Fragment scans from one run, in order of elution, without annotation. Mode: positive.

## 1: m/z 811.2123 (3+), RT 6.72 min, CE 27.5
peak_mz | RA
--- | ---
309.279 | 100
184.074 | 55
2428.326 | 21
2058.902 | 20
310.285 | 19
1765.990 | 18
1877.361 | 17
711.846 | 13
665.948 | 12
606.271 | 12
286.198 | 12
218.039 | 11
358.520 | 11
185.128 | 10
182.528 | 9
171.947 | 8

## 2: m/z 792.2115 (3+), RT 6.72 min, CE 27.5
peak_mz | RA
--- | ---
309.280 | 100
310.282 | 17
541.429 | 8
702.347 | 7
296.003 | 7
745.321 | 7
333.713 | 6
492.356 | 6
177.112 | 6
352.117 | 6
251.264 | 6
283.262 | 6
301.233 | 5

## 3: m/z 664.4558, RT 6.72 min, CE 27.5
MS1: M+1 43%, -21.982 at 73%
peak_mz | RA
--- | ---
184.074 | 100
664.459 | 88
91.953 | 37
91.948 | 22
112.154 | 13
321.985 | 12
325.922 | 12
118.132 | 11
151.108 | 11
58.046 | 9

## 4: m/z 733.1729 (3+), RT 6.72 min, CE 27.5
peak_mz | RA
--- | ---
309.278 | 100
665.463 | 37
310.283 | 28
184.073 | 27
1827.153 | 23
474.011 | 17
291.941 | 16
285.771 | 15
229.903 | 14
154.963 | 13
173.134 | 13
170.419 | 11
162.434 | 11

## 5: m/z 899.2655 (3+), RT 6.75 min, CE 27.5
peak_mz | RA
--- | ---
309.279 | 100
310.284 | 12

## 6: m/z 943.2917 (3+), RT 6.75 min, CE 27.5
peak_mz | RA
--- | ---
309.279 | 100
310.283 | 15
309.315 | 5
283.178 | 4
961.204 | 4
2441.689 | 4
701.895 | 3
759.144 | 3
311.291 | 3

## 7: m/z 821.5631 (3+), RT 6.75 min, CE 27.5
peak_mz | RA
--- | ---
309.279 | 100
310.283 | 20
638.483 | 9
762.484 | 6
177.113 | 4
2178.421 | 3

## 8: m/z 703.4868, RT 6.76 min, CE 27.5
peak_mz | RA
--- | ---
184.074 | 100
185.077 | 13
309.280 | 12
89.060 | 11
91.954 | 7
133.086 | 7
91.948 | 5
310.288 | 4
86.097 | 3
307.265 | 3

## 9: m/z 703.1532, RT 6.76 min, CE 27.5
peak_mz | RA
--- | ---
184.074 | 100
91.953 | 9
309.280 | 7
185.078 | 7
89.060 | 6
133.086 | 4
86.097 | 3

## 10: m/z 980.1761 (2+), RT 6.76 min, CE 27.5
peak_mz | RA
--- | ---
309.280 | 100
307.264 | 45
310.284 | 28
629.370 | 16
561.905 | 14
279.868 | 12
263.478 | 11
285.076 | 10

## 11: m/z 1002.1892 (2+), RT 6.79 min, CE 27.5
peak_mz | RA
--- | ---
309.280 | 100
307.264 | 30
310.284 | 17
1037.289 | 8
1759.323 | 8
657.697 | 7
586.113 | 7
177.113 | 7
353.632 | 6
308.262 | 6
245.388 | 5
152.584 | 5
206.980 | 5
166.571 | 4
138.412 | 4
137.762 | 4

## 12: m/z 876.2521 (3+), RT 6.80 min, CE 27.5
peak_mz | RA
--- | ---
309.279 | 100
789.447 | 88
283.264 | 62
2454.321 | 32
310.281 | 30
1137.956 | 25
783.685 | 25
369.776 | 22
318.488 | 20
275.671 | 19

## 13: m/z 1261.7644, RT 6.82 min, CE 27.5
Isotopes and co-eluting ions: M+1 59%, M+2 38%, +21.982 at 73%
peak_mz | RA
--- | ---
204.088 | 100
91.949 | 77
186.077 | 76
91.955 | 45
638.453 | 44
144.066 | 40
121.939 | 38
770.759 | 34
767.380 | 32
521.276 | 32
142.059 | 31
452.181 | 30
311.120 | 26

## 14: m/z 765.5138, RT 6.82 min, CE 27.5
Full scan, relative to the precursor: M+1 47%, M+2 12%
peak_mz | RA
--- | ---
514.461 | 100
638.455 | 62
86.097 | 24
146.982 | 17
697.525 | 16
91.954 | 7
91.948 | 4
70.939 | 3
184.073 | 3

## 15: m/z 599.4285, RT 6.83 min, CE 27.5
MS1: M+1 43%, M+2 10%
peak_mz | RA
--- | ---
599.431 | 100
91.954 | 29
91.949 | 28
197.832 | 14
427.204 | 14
587.227 | 14
405.789 | 14
243.777 | 13
128.918 | 12

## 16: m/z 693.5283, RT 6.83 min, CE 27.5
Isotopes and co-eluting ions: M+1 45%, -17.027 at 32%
peak_mz | RA
--- | ---
693.531 | 100
184.074 | 95
91.951 | 37
409.260 | 14
96.100 | 8
95.975 | 8
70.962 | 7
59.887 | 7

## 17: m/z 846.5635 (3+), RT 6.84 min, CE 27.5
peak_mz | RA
--- | ---
663.497 | 100
787.488 | 94
184.074 | 30
309.280 | 28
1998.808 | 15
1307.221 | 14
420.028 | 10
399.676 | 10
310.285 | 9

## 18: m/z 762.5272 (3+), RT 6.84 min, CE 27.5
peak_mz | RA
--- | ---
309.279 | 100
184.074 | 43
310.284 | 17
1721.859 | 11
481.238 | 10
283.264 | 10
847.316 | 9
647.532 | 8
484.825 | 7
184.087 | 7
352.184 | 6
207.075 | 6
353.657 | 6
202.087 | 6
204.282 | 6
238.032 | 5
174.749 | 5

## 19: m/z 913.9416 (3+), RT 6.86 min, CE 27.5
peak_mz | RA
--- | ---
309.279 | 100
310.282 | 14
283.176 | 6
1072.316 | 5
1655.058 | 5
371.230 | 4
677.822 | 4
972.388 | 4
239.148 | 3

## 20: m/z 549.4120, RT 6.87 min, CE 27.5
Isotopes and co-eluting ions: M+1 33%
peak_mz | RA
--- | ---
549.413 | 100
91.951 | 28
257.211 | 11
205.049 | 8
356.872 | 7
467.741 | 7

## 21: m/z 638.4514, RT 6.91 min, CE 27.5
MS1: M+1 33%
peak_mz | RA
--- | ---
514.461 | 100
146.983 | 35
638.450 | 10
91.955 | 10
91.949 | 7
543.954 | 5
279.695 | 5
246.929 | 5
64.909 | 4

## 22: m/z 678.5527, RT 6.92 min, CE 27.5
peak_mz | RA
--- | ---
184.074 | 100
86.097 | 3

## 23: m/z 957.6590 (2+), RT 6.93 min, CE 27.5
peak_mz | RA
--- | ---
309.280 | 100
133.086 | 29
307.264 | 25
310.283 | 12
1374.257 | 11
690.219 | 10
552.196 | 10
596.421 | 8
332.016 | 7
303.422 | 7
272.743 | 7
285.519 | 6
212.165 | 6

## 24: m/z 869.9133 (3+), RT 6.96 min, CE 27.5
peak_mz | RA
--- | ---
309.280 | 100
310.284 | 16
802.539 | 15
743.461 | 8
619.470 | 6
2558.637 | 6
618.461 | 5
184.074 | 5
539.772 | 5
801.529 | 5
320.027 | 5
482.053 | 4
407.118 | 4
281.412 | 4
243.121 | 4

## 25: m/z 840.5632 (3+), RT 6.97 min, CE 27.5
peak_mz | RA
--- | ---
309.279 | 100
184.074 | 33
2217.487 | 13
700.497 | 13
1972.273 | 13
781.522 | 13
310.284 | 11
320.004 | 11
461.813 | 11
632.872 | 10
332.335 | 10
233.863 | 9
330.364 | 9
177.113 | 8
273.320 | 8
195.120 | 8

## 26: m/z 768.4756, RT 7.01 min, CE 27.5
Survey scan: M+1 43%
peak_mz | RA
--- | ---
146.982 | 100
517.424 | 50
641.418 | 34
86.097 | 32
495.443 | 29
700.491 | 26
91.952 | 4
309.279 | 4
89.060 | 4
184.074 | 4

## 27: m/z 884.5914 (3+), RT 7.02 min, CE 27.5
peak_mz | RA
--- | ---
309.280 | 100
2161.513 | 15
424.047 | 13
541.190 | 12
1116.035 | 12
556.035 | 11
550.915 | 10
404.919 | 10
273.215 | 9
252.093 | 7

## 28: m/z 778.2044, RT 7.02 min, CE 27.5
peak_mz | RA
--- | ---
184.074 | 100
86.097 | 4
309.280 | 4

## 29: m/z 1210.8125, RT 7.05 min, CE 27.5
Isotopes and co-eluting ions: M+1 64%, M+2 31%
peak_mz | RA
--- | ---
259.170 | 100
91.951 | 25
203.106 | 7
460.926 | 5
1011.295 | 4
502.394 | 4
180.886 | 3

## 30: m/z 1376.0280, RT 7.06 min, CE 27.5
peak_mz | RA
--- | ---
204.087 | 100
186.077 | 57
264.269 | 54
265.273 | 38
514.461 | 34
639.457 | 32
515.463 | 30
205.091 | 30
126.055 | 29
638.451 | 29
144.066 | 26
184.074 | 26
146.982 | 26
138.055 | 17
698.525 | 17
700.490 | 17
187.080 | 15
521.513 | 14
206.092 | 14
290.087 | 14
495.451 | 10
506.117 | 9
517.422 | 9
697.529 | 9
1249.874 | 9
107.088 | 8
168.065 | 8
349.853 | 7
164.847 | 7

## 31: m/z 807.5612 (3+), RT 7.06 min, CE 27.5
peak_mz | RA
--- | ---
184.074 | 100
185.078 | 25
309.279 | 23
186.078 | 17
310.284 | 8
807.568 | 5
1749.759 | 4
2393.600 | 4

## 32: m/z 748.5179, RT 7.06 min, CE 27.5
peak_mz | RA
--- | ---
184.074 | 100
309.280 | 19
89.060 | 11
133.086 | 7
310.283 | 5
86.097 | 4

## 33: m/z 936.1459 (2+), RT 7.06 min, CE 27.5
peak_mz | RA
--- | ---
309.280 | 100
133.086 | 29
307.263 | 28
310.283 | 19
1245.440 | 11
1459.744 | 10
1199.119 | 10
177.112 | 8
318.370 | 7
221.181 | 7
223.521 | 7
133.173 | 5

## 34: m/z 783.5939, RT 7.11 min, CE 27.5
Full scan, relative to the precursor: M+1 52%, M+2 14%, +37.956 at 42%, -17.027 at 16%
peak_mz | RA
--- | ---
184.074 | 100
185.077 | 24
91.949 | 14
91.955 | 11
186.077 | 11
89.060 | 7
146.982 | 7
416.002 | 7
91.928 | 6
166.797 | 6
147.102 | 6
180.232 | 6
140.869 | 5
60.022 | 5
61.044 | 5

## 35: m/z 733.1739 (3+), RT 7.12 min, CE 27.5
peak_mz | RA
--- | ---
309.280 | 100
310.284 | 8
177.113 | 6
2124.018 | 4
184.073 | 4
1273.349 | 3
283.266 | 3

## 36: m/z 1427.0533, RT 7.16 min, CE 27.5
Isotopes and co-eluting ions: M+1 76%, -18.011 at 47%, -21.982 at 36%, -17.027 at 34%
peak_mz | RA
--- | ---
540.477 | 100
664.469 | 71
146.982 | 34
723.546 | 30
543.436 | 28
726.506 | 19
667.431 | 17
521.457 | 17
665.471 | 7
584.376 | 5
404.929 | 5
724.538 | 5
616.101 | 5
442.696 | 5
429.177 | 5
276.088 | 4
387.416 | 4
541.481 | 4
172.217 | 4

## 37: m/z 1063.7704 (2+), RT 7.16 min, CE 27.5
peak_mz | RA
--- | ---
540.478 | 100
664.467 | 67
146.982 | 43
726.506 | 39
700.495 | 38
723.542 | 37
641.420 | 35
517.426 | 30
543.443 | 26
667.435 | 24
541.478 | 24
1046.987 | 22
1659.138 | 22
939.968 | 20
955.242 | 19
724.548 | 19
665.478 | 19
1088.671 | 18
488.702 | 17
309.278 | 15
436.418 | 13
254.810 | 13
154.337 | 10

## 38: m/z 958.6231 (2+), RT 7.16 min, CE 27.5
peak_mz | RA
--- | ---
309.279 | 100
133.086 | 30
310.284 | 15
311.296 | 11
177.112 | 7
458.619 | 5
677.677 | 5
837.752 | 5
471.047 | 4
742.452 | 4
375.597 | 4
259.682 | 4
293.818 | 4
238.401 | 3
266.958 | 3
248.908 | 3

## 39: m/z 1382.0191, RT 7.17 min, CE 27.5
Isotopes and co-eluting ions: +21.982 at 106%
peak_mz | RA
--- | ---
184.074 | 100

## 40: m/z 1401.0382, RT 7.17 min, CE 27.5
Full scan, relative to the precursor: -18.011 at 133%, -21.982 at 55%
peak_mz | RA
--- | ---
540.476 | 100
664.473 | 77
146.982 | 45
723.540 | 31
517.422 | 26
700.488 | 25
641.419 | 16
495.442 | 11
664.159 | 10
264.945 | 9
750.155 | 8
883.379 | 8
370.453 | 8

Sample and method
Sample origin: Mus musculus
MS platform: Thermo Q Exactive Orbitrap
Run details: treatment: vehicle; medium: linoleic acid-enriched diet; material: blood plasma; chromatography: Reversed phase; Thermo Acclaim C30 (150 x 2.1mm,3um); sample source: Plasma
Project: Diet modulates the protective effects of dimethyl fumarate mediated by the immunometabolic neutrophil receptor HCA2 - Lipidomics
